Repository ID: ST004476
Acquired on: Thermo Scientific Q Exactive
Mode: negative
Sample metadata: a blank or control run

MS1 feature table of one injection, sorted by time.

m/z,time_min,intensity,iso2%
389.291,16.65,2.8e4,-
91.030,16.65,6.8e4,-
155.064,16.65,6.0e4,-
234.913,16.66,1.5e5,-
94.951,16.67,8.3e4,-
140.963,16.67,5.9e4,-
154.940,16.67,5.8e4,-
118.993,16.67,5.6e4,-
78.936,16.67,3.5e4,-
176.951,16.67,3.3e4,-
236.992,16.67,2.9e4,-
356.898,16.67,2.5e4,-
105.954,16.67,2.5e4,-
148.973,16.67,2.4e4,-
84.028,16.68,2.2e4,-
96.938,16.70,1.5e5,-
232.902,16.71,4.4e4,-
294.993,16.71,2.1e4,-
158.970,16.71,4.8e4,-
91.030,16.72,1.1e5,-
196.903,16.72,8.3e4,-
120.017,16.72,1.2e5,-
136.051,16.72,5.2e4,-
114.980,16.72,3.5e4,-
77.969,16.72,2.9e4,-
96.940,16.73,1.3e5,-
192.911,16.73,1.1e5,-
94.952,16.73,6.5e4,-
154.941,16.73,4.6e4,-
118.994,16.73,4.6e4,-
352.861,16.74,3.2e4,-
119.076,16.75,6.3e4,-
330.879,16.75,2.2e4,-
180.038,16.76,6.8e4,-
284.919,16.76,3.3e4,-
78.937,16.76,2.1e4,-
196.910,16.76,3.5e4,-
372.883,16.76,2.2e4,-
351.860,16.76,2.2e4,-
91.030,16.77,9.8e4,-
136.051,16.77,4.7e4,-
136.991,16.78,1.2e5,-
103.015,16.79,2.2e4,-
91.030,16.80,1.2e5,-
136.052,16.80,7.1e4,-
145.052,16.81,5.0e4,-
155.064,16.82,6.6e4,-
140.965,16.82,4.9e4,-
157.976,16.83,8.4e4,-
118.993,16.84,6.6e4,-
270.889,16.84,2.9e4,-
96.938,16.85,1.6e5,-
97.001,16.85,9.6e4,-
140.962,16.85,8.8e4,-
94.950,16.85,8.6e4,-
154.939,16.85,6.3e4,-
141.072,16.85,5.1e4,-
95.011,16.85,4.9e4,-
119.078,16.85,3.4e4,-
105.954,16.85,2.4e4,-
124.004,16.85,2.3e4,-
92.034,16.86,2.2e4,-
117.004,16.86,4.9e4,-
247.990,16.87,6.0e4,-
180.952,16.87,5.6e4,-
154.947,16.88,1.1e5,-
227.005,16.89,1.6e5,-
95.010,16.89,8.9e4,-
136.962,16.89,4.3e4,-
232.924,16.89,4.2e4,-
244.961,16.89,2.8e4,-
240.947,16.90,4.2e4,-
203.929,16.90,2.4e4,-
138.988,16.90,2.3e4,-
96.940,16.90,1.3e5,-
140.965,16.90,7.9e4,-
94.952,16.90,6.8e4,-
154.941,16.90,5.2e4,-
118.994,16.90,4.8e4,-
78.937,16.90,2.2e4,-
97.000,16.91,1.6e5,-
134.973,16.91,9.2e4,-
118.952,16.91,5.3e4,-
124.004,16.91,2.8e4,-
342.895,16.91,2.2e4,-
141.070,16.91,9.9e4,-
327.057,16.91,2.3e4,-
101.981,16.92,5.4e4,-
149.045,16.92,3.5e4,-
246.981,16.92,2.1e4,-
137.027,16.93,5.0e4,-
320.913,16.93,3.0e4,-
91.030,16.94,1.3e5,-
145.052,16.94,7.0e4,-
282.958,16.94,5.3e4,-
133.052,16.94,2.7e4,-
85.004,16.94,2.2e4,-
223.020,16.94,9.8e4,-
228.932,16.94,2.4e4,-
125.097,16.94,2.4e4,-
140.963,16.95,1.0e5,-
278.000,16.95,8.2e4,-
143.991,16.95,6.9e4,-
118.993,16.95,6.6e4,-
141.072,16.95,6.2e4,-
95.011,16.95,5.5e4,-
155.065,16.95,4.3e4,-
119.078,16.95,3.9e4,-
174.954,16.95,3.6e4,-
253.217,16.95,2.1e4,-
162.960,16.96,5.7e4,-
201.020,16.96,3.1e4,-
260.892,16.96,7.8e4,-
204.970,16.96,4.2e4,-
78.936,16.96,3.0e4,-
192.955,16.96,2.8e4,-
149.047,16.96,2.6e4,-
96.939,16.97,1.6e5,-
154.939,16.97,6.7e4,-
190.072,16.97,2.9e4,-
94.951,16.97,9.2e4,-
224.916,16.97,5.6e4,-
188.939,16.97,3.0e4,-
117.004,16.98,4.7e4,-
313.931,16.98,8.3e4,-
145.971,16.98,3.4e4,-
124.004,16.99,2.2e4,-
254.960,17.00,3.0e4,-
338.869,17.00,2.2e4,-
136.051,17.01,7.8e4,-
145.051,17.01,6.9e4,-
116.026,17.01,2.5e4,-
95.010,17.01,8.9e4,-
238.981,17.01,2.3e4,-
278.932,17.03,3.8e4,-
100.010,17.04,4.4e4,-
263.950,17.04,3.0e4,-
97.001,17.04,1.1e5,-
95.011,17.04,6.6e4,-
155.065,17.04,4.9e4,-
174.954,17.04,4.0e4,-
164.046,17.04,2.3e4,-
96.939,17.06,1.5e5,-
94.951,17.06,9.1e4,-
140.963,17.06,8.7e4,-
154.940,17.06,6.5e4,-
118.993,17.06,5.8e4,-
168.980,17.06,4.6e4,-
78.936,17.06,3.1e4,-
92.034,17.06,2.4e4,-
148.973,17.06,2.1e4,-
96.938,17.07,1.2e5,-
134.072,17.08,2.2e4,-
97.000,17.08,1.5e5,-
155.063,17.08,6.5e4,-
208.083,17.08,2.2e4,-
95.010,17.09,8.9e4,-
121.052,17.09,2.4e4,-
237.950,17.10,4.3e4,-
159.009,17.10,3.3e4,-
104.025,17.10,2.8e4,-
162.067,17.10,2.6e4,-
147.068,17.10,2.4e4,-
154.940,17.11,6.7e4,-
118.994,17.11,6.3e4,-
78.936,17.11,3.1e4,-
95.010,17.12,9.2e4,-
141.071,17.13,8.7e4,-
119.076,17.13,7.1e4,-
117.004,17.13,4.8e4,-
136.052,17.14,8.7e4,-
155.064,17.14,6.5e4,-
179.976,17.14,2.2e4,-
140.964,17.16,8.5e4,-
118.993,17.16,6.9e4,-
152.046,17.16,2.4e4,-
96.939,17.17,1.5e5,-
94.951,17.17,9.2e4,-
154.940,17.17,6.7e4,-
201.113,17.17,2.3e4,-
157.006,17.18,1.2e5,-
91.030,17.19,1.6e5,-
119.076,17.19,6.9e4,-
140.986,17.19,3.9e4,-
95.011,17.20,9.1e4,-
232.979,17.20,9.0e4,-
219.175,17.20,2.7e4,-
81.046,17.20,2.1e4,-
97.001,17.20,1.3e5,-
96.985,17.20,9.2e4,-
94.951,17.21,9.0e4,-
215.015,17.21,2.2e4,-
140.962,17.21,7.8e4,-
181.035,17.21,4.6e4,-
149.047,17.21,3.1e4,-
127.997,17.21,2.8e4,-
130.059,17.21,2.5e4,-
96.938,17.22,1.5e5,-
133.051,17.23,2.1e4,-
173.957,17.24,5.3e4,-
